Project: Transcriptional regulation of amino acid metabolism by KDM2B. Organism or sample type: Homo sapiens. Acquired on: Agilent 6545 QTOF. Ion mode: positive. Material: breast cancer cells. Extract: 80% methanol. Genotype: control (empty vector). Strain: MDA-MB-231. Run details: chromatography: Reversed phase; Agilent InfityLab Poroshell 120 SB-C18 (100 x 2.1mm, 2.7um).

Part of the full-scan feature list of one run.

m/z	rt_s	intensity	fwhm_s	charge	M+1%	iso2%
264.2164	796	3.5e5	5	-	-	-
442.3361	796	1.7e5	9	1	27	-
335.0903	797	8.7e5	4	1	19	-
195.1375	797	4.5e5	5	1	12	-
213.1479	797	3.2e5	14	-	-	-
230.1744	797	2.8e5	8	-	-	-
167.1426	797	2.4e5	8	-	-	-
227.1637	797	2.4e5	6	-	-	-
209.1531	797	1.5e5	25	-	-	-
248.1850	798	1.4e6	5	1	11	-
259.1895	798	1.4e6	5	1	15	-
231.1582	798	6.7e5	5	-	-	-
245.1740	798	6.2e5	3	-	-	-
217.1426	798	2.6e5	6	-	-	-
309.1801	798	2.3e5	4	-	-	-
234.1695	798	1.7e5	6	-	-	-
343.1872	799	4.2e5	4	1	26	-
372.0644	800	3.4e5	8	1	13	96
321.2735	800	2.0e5	5	-	-	-
269.2099	800	1.9e5	14	-	-	-
350.1007	801	1.1e6	4	1	20	-
327.0074	801	9.7e5	8	1	11	94
289.2475	801	8.7e5	11	1	19	-
245.1931	801	5.0e5	5	-	-	-
258.0997	801	3.5e5	14	-	-	-
134.9961	801	3.4e5	42	-	-	-
331.0007	801	2.9e5	8	-	-	-
320.2057	801	2.9e5	11	-	-	-
212.1640	801	2.5e5	3	-	-	-
287.2206	801	2.0e5	13	-	-	-
303.1794	801	1.7e5	5	-	-	-
286.1310	801	1.5e5	15	-	-	-
165.1269	802	5.8e5	5	-	-	-
225.0596	802	3.0e5	23	-	-	-
442.2060	802	2.5e5	4	-	-	-
262.2006	802	2.4e5	7	-	-	-
313.1784	802	1.9e5	4	-	-	-
131.0101	802	1.6e5	58	-	-	-
331.1889	802	1.5e5	4	-	-	-
427.2668	803	4.5e5	4	2	52	-
348.2735	803	3.6e5	8	1	21	-
853.5257	803	1.7e5	4	1	50	-
841.4808	804	4.6e5	5	1	39	35
206.1899	804	2.3e5	5	-	-	-
314.3039	804	7.6e5	5	1	36	-
194.1172	804	3.4e5	160	-	-	-
246.1692	804	2.9e5	6	-	-	-
229.1429	804	2.6e5	4	-	-	-
224.0621	806	4.0e5	25	-	-	-
163.1113	806	2.8e5	5	-	-	-
267.1946	806	2.1e5	4	-	-	-
151.1476	806	1.8e5	12	-	-	-
227.2109	806	1.6e5	15	-	-	-
153.1271	807	6.3e5	5	1	11	-
188.1641	807	3.3e5	5	-	-	-
237.0787	807	3.0e5	23	-	-	-
167.1426	808	1.6e5	4	-	-	-
242.2109	809	5.3e5	5	-	-	-
240.1947	809	3.0e5	5	-	-	-
236.0733	811	3.7e5	18	-	-	-
235.1319	811	3.2e5	5	-	-	-
277.1791	811	2.0e5	6	-	-	-
232.1898	811	2.6e5	18	-	-	-
113.0597	811	1.5e5	326	-	-	-
463.2942	812	3.1e5	7	2	56	-
310.2000	812	2.6e5	6	-	-	-
286.2009	812	1.8e5	6	-	-	-
268.1534	813	2.5e5	6	-	-	-
258.0998	813	2.5e5	11	-	-	-
163.1325	813	1.9e5	13	-	-	-
217.1215	814	1.4e6	8	1	13	-
219.1373	814	9.4e5	5	1	14	-
236.1637	814	6.8e5	4	-	-	-
264.1952	814	2.4e5	5	-	-	-
262.1795	814	2.2e5	6	1	20	-
104.0755	814	1.8e5	8	-	-	-
251.1269	814	8.6e5	5	1	14	-
296.1845	814	2.0e5	6	-	-	-
183.1373	815	1.0e6	6	1	13	-
487.2072	815	6.6e5	6	1	25	-
504.2332	815	5.5e5	6	1	27	-
137.1321	815	3.1e5	13	-	-	-
532.2647	815	2.6e5	6	1	31	-
288.1949	815	2.2e5	43	-	-	-
215.1635	815	2.2e5	15	-	-	-
127.0724	816	2.0e5	228	-	-	-
426.2760	816	4.3e5	5	2	39	-
293.1738	818	2.9e5	5	-	-	-
213.1480	818	2.2e5	4	-	-	-
300.3247	818	1.2e6	5	1	19	-
285.2047	818	4.7e5	6	-	-	-
330.2624	818	3.7e5	6	1	21	-
255.1221	818	3.6e5	4	1	13	-
328.2112	818	2.9e5	5	-	-	-
354.2267	818	2.3e5	5	1	29	-
333.1659	818	2.0e5	4	-	-	-
181.1583	818	1.9e5	5	-	-	-
242.2296	818	1.7e5	4	-	-	-
302.2317	819	5.6e5	6	1	15	-
267.1948	819	4.9e5	6	-	-	-
209.1167	819	2.3e5	4	-	-	-
294.2266	819	2.0e5	5	-	-	-
90.0916	819	1.8e5	185	-	-	-
237.1115	821	3.2e5	5	-	-	-
792.4948	821	6.7e5	5	2	89	-
528.6669	821	5.5e5	5	3	85	-
821.5338	821	2.3e5	4	1	56	-
785.4898	822	5.7e5	4	2	99	-
193.1219	822	4.4e5	5	-	-	-
104.1071	822	3.5e5	38	-	-	-
523.9946	822	2.1e5	5	3	73	-
224.1639	822	2.1e5	4	-	-	-
207.1376	823	7.1e5	6	1	14	-
286.2731	823	2.0e5	7	-	-	-
239.1995	823	3.6e5	8	-	-	-
349.1058	823	3.4e5	4	1	23	-
167.1063	823	1.5e5	14	-	-	-
240.1948	824	5.3e5	6	-	-	-
303.2633	824	3.9e5	5	-	-	-
181.0376	826	7.2e5	193	-	-	-
342.1900	826	2.6e5	5	1	18	-
770.4822	826	2.5e5	5	2	87	-
185.1530	826	1.9e5	8	-	-	-
248.1846	826	1.8e5	8	-	-	-
432.2374	826	1.5e5	5	-	-	-
231.1581	827	2.9e5	6	-	-	-
288.1950	827	2.2e5	13	-	-	-
177.0065	827	1.7e5	89	-	-	-
387.1209	827	1.7e5	5	1	30	-
513.9922	827	1.7e5	4	3	122	-
246.1480	828	1.7e5	3	-	-	-
135.0802	828	3.2e5	14	-	-	-
317.1948	829	1.0e6	4	-	-	-
312.2162	829	9.6e5	6	1	19	-
201.1267	829	6.3e5	4	1	15	-
340.2472	829	5.0e5	5	1	21	-
318.2798	829	3.9e5	4	1	17	-
362.2521	829	3.8e5	6	1	25	-
331.2106	829	2.5e5	4	-	-	-
153.1271	830	2.6e5	11	-	-	-
283.2624	830	1.7e5	60	-	-	-
233.1738	830	1.6e5	5	-	-	-
925.5843	830	3.0e5	5	1	57	-
209.1531	830	2.8e5	6	1	16	-
245.1933	830	2.2e5	16	-	-	-
215.1820	832	1.5e5	18	-	-	-
284.1851	833	5.8e5	4	-	-	-
272.2572	833	4.8e5	6	-	-	-
193.1219	833	4.4e5	5	-	-	-
249.1478	833	3.7e5	5	-	-	-
221.1166	833	2.3e5	6	-	-	-
254.1740	833	1.3e6	5	-	-	-
792.4948	833	1.3e6	4	2	88	-
107.0493	833	3.9e5	5	-	-	-
352.0803	833	3.6e5	4	1	28	-
537.2171	833	2.7e5	6	1	30	-
237.1479	833	1.9e5	4	-	-	-
225.0902	834	5.5e5	4	-	-	-
205.1216	834	2.7e5	6	-	-	-
443.1116	834	2.0e5	5	1	30	-
310.2000	834	2.0e5	6	-	-	-
534.3422	834	1.8e5	4	3	92	-
520.1925	834	1.8e5	6	1	27	-
282.1695	835	7.1e5	4	-	-	-
104.1071	835	2.3e5	6	-	-	-
242.2110	835	2.4e5	6	-	-	-
785.4898	836	1.2e6	6	2	82	-
523.9944	836	6.8e5	6	3	79	-
243.1945	836	4.3e5	6	-	-	-
229.1792	836	3.6e5	9	-	-	-
478.2053	836	3.5e5	5	1	22	-
346.1275	836	1.7e5	4	-	-	-
151.1477	837	3.2e5	4	-	-	-
214.2523	837	1.4e6	4	-	-	-
260.1849	837	1.1e6	5	1	12	-
197.1530	837	4.1e5	25	-	-	-
235.1319	838	4.5e5	4	-	-	-
161.0593	838	2.2e5	4	-	-	-
338.1585	839	3.0e5	4	1	18	-
433.3305	839	2.5e5	201	-	-	-
287.2682	840	2.3e5	5	-	-	-
271.2259	840	1.9e5	4	-	-	-
185.1643	840	1.6e5	8	-	-	-
240.1950	840	1.8e5	5	-	-	-
277.2001	841	1.1e6	4	1	14	-
322.2577	841	6.2e5	4	1	16	-
280.1873	841	3.5e5	5	-	-	-
267.1949	841	2.2e5	3	-	-	-
302.2317	842	4.3e5	6	1	19	-
318.2264	842	2.3e5	12	-	-	-
217.1216	842	1.6e5	6	-	-	-
285.2054	842	4.3e5	3	-	-	-
271.1897	843	3.1e5	4	-	-	-
288.2524	844	3.1e5	3	-	-	-
316.2473	844	2.3e5	7	-	-	-
347.2684	844	2.0e5	4	-	-	-
289.2477	844	1.9e5	39	-	-	-
183.1738	844	1.7e5	12	-	-	-
200.2369	844	1.4e6	4	1	13	-
285.2892	845	8.3e5	4	1	18	-
315.1220	846	1.0e6	5	1	18	-
360.1798	846	8.5e5	5	1	19	-
533.3239	846	5.6e5	4	1	28	-
271.2736	846	3.2e5	4	-	-	-
298.2731	846	2.3e5	4	-	-	-
186.2209	848	4.4e5	4	-	-	-
267.1562	848	2.5e5	4	-	-	-
185.1530	848	1.5e5	5	-	-	-
181.1584	848	1.5e5	10	-	-	-
245.1741	849	9.5e5	5	-	-	-
259.1897	849	8.3e5	4	-	-	-
294.2053	849	8.0e5	4	-	-	-
221.1167	849	7.3e5	4	1	11	-
129.1271	849	6.2e5	4	-	-	-
277.1792	849	5.1e5	4	-	-	-
322.2371	849	3.2e5	4	1	16	-
253.1787	849	2.9e5	7	-	-	-
450.2682	849	2.1e5	8	-	-	-
227.1633	849	2.0e5	4	-	-	-
426.1323	850	8.5e5	6	1	29	-
301.2840	850	6.5e5	4	-	-	-
288.2890	851	6.8e5	4	-	-	-
265.1786	851	5.7e5	5	1	16	-
333.2166	851	2.6e5	4	-	-	-
203.1421	851	1.8e5	6	-	-	-
191.1420	852	3.1e5	4	-	-	-
280.1873	852	2.0e5	6	-	-	-
209.1530	852	4.5e5	6	-	-	-
198.1849	852	1.7e5	8	-	-	-
251.1270	853	1.4e6	4	1	16	-
226.1794	853	1.4e6	6	1	15	-
270.3143	853	1.1e6	4	1	20	-
199.1690	853	1.0e6	3	-	-	-
111.1169	853	5.1e5	8	-	-	-
217.1792	853	4.8e5	8	-	-	-
177.0541	853	3.5e5	5	-	-	-
296.1846	853	3.3e5	5	-	-	-
357.3104	853	2.9e5	4	-	-	-
150.0151	853	1.6e5	86	-	-	-
287.1400	854	6.5e5	6	-	-	-
490.2791	854	8.5e5	4	1	32	7
488.3005	854	6.3e5	4	1	32	-
346.3094	854	4.6e5	5	1	27	-
486.2649	854	3.6e5	4	1	24	-
502.2792	854	3.4e5	4	1	47	54
267.2673	854	1.8e5	16	-	-	-
319.1663	854	1.7e5	5	-	-	-
476.2441	855	1.8e5	4	1	29	-
281.1374	855	1.8e5	3	-	-	-
458.2333	855	1.5e5	5	-	-	-
256.2626	856	2.3e5	4	-	-	-
130.9874	857	1.6e5	11	-	-	-
220.1453	858	2.8e5	4	-	-	-
246.2058	858	2.1e5	24	-	-	-
219.1735	858	1.6e5	58	-	-	-
163.1326	858	2.1e5	67	-	-	-
309.0913	860	1.9e5	5	1	25	-
256.2262	860	1.6e5	4	-	-	-
285.2050	861	2.9e5	8	-	-	-
267.1947	861	2.2e5	6	-	-	-
288.1950	861	2.1e5	10	-	-	-
181.1583	861	1.5e5	6	-	-	-
237.1842	862	2.2e5	13	1	17	-
322.1644	863	2.9e5	5	-	-	-
359.2415	864	2.1e5	7	-	-	-
321.1112	864	1.5e5	5	-	-	-
392.2534	866	5.8e5	4	1	22	-
409.2804	866	5.4e5	4	1	20	-
437.3105	866	2.1e5	4	-	-	-
260.1849	866	7.5e5	7	1	12	-
338.2309	866	5.9e5	4	1	17	-
123.0550	866	3.2e5	73	-	-	-
287.2207	866	3.0e5	10	-	-	-
229.1428	866	3.0e5	4	-	-	-
426.3199	866	2.4e5	4	-	-	-
153.0907	866	1.8e5	39	-	-	-
213.1841	867	3.2e5	36	-	-	-
330.2626	868	5.8e5	15	1	20	-
151.1476	868	1.6e5	10	-	-	-
302.1956	868	2.7e5	6	-	-	-
225.1951	869	9.3e5	29	-	-	-
185.1530	869	5.7e5	6	-	-	-
254.2106	870	6.4e5	4	-	-	-
167.1427	870	2.9e5	4	-	-	-
202.1796	870	2.6e5	5	-	-	-
317.2791	870	4.4e5	4	-	-	-
311.2323	870	2.0e5	4	-	-	-
506.2017	871	3.2e5	4	1	33	-
231.1373	871	2.5e5	4	-	-	-
370.2572	872	3.6e5	5	-	-	-
331.1164	872	2.4e5	4	-	-	-
348.1429	872	2.2e5	3	1	27	-
227.1996	872	2.0e5	22	-	-	-
353.2215	872	1.9e5	6	1	37	-
220.2050	873	4.4e5	5	-	-	-
288.1950	873	2.2e5	14	-	-	-
407.1119	873	1.8e5	5	-	-	-
350.0776	873	2.6e5	5	-	-	-
233.1525	873	2.5e5	8	-	-	-
304.2475	873	1.6e5	15	-	-	-
251.1996	873	1.5e5	22	-	-	-
437.0307	874	2.6e5	4	1	33	-
318.2262	874	2.0e5	20	-	-	-
250.1795	874	1.7e5	5	-	-	-
302.2679	875	2.1e5	10	-	-	-
346.2575	875	1.7e5	17	-	-	-
478.2637	875	5.9e5	6	1	26	-
271.2259	875	4.4e5	10	-	-	-
104.0755	875	2.4e5	73	-	-	-
183.1738	875	1.8e5	19	-	-	-
176.0928	875	1.5e5	119	-	-	-
133.0792	876	1.3e6	87	-	-	-
310.1998	876	1.2e6	5	1	20	-
282.2055	876	3.3e5	4	-	-	-
117.1022	876	3.0e5	8	-	-	-
443.1117	876	2.7e5	6	1	26	-
265.1788	876	2.4e5	6	-	-	-
338.2312	876	1.6e5	5	-	-	-
259.1897	877	3.5e5	5	-	-	-
245.1742	877	3.5e5	4	-	-	-
286.2365	877	2.4e5	6	-	-	-
167.1063	877	1.8e5	31	-	-	-
314.2682	877	1.6e5	6	-	-	-
270.2613	878	3.2e5	6	-	-	-
261.1794	878	2.7e5	3	-	-	-
154.0495	878	1.7e5	6	-	-	-
239.2109	879	3.5e5	7	1	18	-
347.3261	879	2.0e5	5	-	-	-
210.1846	879	1.9e5	5	-	-	-
361.3046	879	1.6e5	4	-	-	-
375.3003	880	2.9e5	5	-	-	-
227.2110	880	2.0e5	11	-	-	-
221.1526	880	1.8e5	8	-	-	-
336.1037	880	3.7e5	5	1	20	-
136.0213	880	2.2e5	13	-	-	-
309.2048	881	4.2e5	6	-	-	-
233.1889	882	1.3e6	5	1	18	-
442.2790	882	4.9e5	4	1	29	-
256.2263	882	3.4e5	6	-	-	-
399.1202	882	2.7e5	5	1	31	-
279.2312	882	1.8e5	13	-	-	-
372.1753	882	1.8e5	4	-	-	-
430.8877	882	9.5e5	5	1	9	84
447.9143	882	7.8e5	5	1	12	84
355.1486	882	5.2e5	4	1	17	-
428.8906	882	5.1e5	3	-	-	-
445.9161	882	4.4e5	4	-	-	-
434.8810	882	3.5e5	3	-	-	-
451.9080	882	3.0e5	4	-	-	-
306.1616	882	2.9e5	6	1	19	-
475.9447	882	2.4e5	4	-	-	-
477.9427	882	2.0e5	5	-	-	-
257.2103	883	1.3e6	5	-	-	-
243.1946	884	1.1e6	9	-	-	-
199.1797	884	6.8e5	122	-	-	-
219.1950	884	3.2e5	4	-	-	-
236.2214	884	3.1e5	6	-	-	-
288.2520	884	2.8e5	7	-	-	-
606.3481	884	1.6e5	4	1	31	-
311.2323	884	4.9e5	4	1	20	-
260.2209	884	4.7e5	16	-	-	-
123.0802	884	3.2e5	5	-	-	-
274.2730	884	2.9e5	26	-	-	-
153.1271	884	2.1e5	22	-	-	-
255.1946	884	1.9e5	42	-	-	-
209.1891	884	1.7e5	3	-	-	-
197.1893	886	1.8e5	11	-	-	-
181.1582	886	1.6e5	25	-	-	-
271.1317	887	1.2e6	4	1	16	-
294.2051	887	8.6e5	4	-	-	-
262.2007	887	7.4e5	6	-	-	-
285.2049	887	4.9e5	6	-	-	-
299.2207	887	3.6e5	6	-	-	-
289.0846	887	3.2e5	4	-	-	-
302.2317	887	3.1e5	6	1	18	-
221.1167	887	2.8e5	5	-	-	-
322.2371	887	2.3e5	4	-	-	-
267.1948	888	5.2e5	8	-	-	-
211.1688	889	6.5e5	6	1	14	-
376.2684	889	4.6e5	9	1	20	-
310.2001	889	3.6e5	6	-	-	-
269.2100	889	2.7e5	5	-	-	-
359.2415	889	2.4e5	9	-	-	-
320.2425	889	2.8e5	8	1	16	-
272.2572	890	4.2e5	5	-	-	-
348.2736	890	1.6e5	5	-	-	-
205.1576	890	1.5e5	5	-	-	-
335.1952	891	5.2e5	4	1	31	-
352.2219	891	5.1e5	4	-	-	-
236.0734	891	5.1e5	90	-	-	-
380.2530	891	2.7e5	4	-	-	-
142.1588	891	1.7e5	6	-	-	-
483.1428	891	1.1e6	5	1	28	6
287.2206	891	5.4e5	6	-	-	-
276.2163	891	5.0e5	4	-	-	-
259.1896	891	2.9e5	4	-	-	-
273.2054	891	2.6e5	5	-	-	-
324.2157	891	1.9e5	5	-	-	-
183.1737	891	1.6e5	6	-	-	-
297.2412	893	3.1e5	22	1	28	-
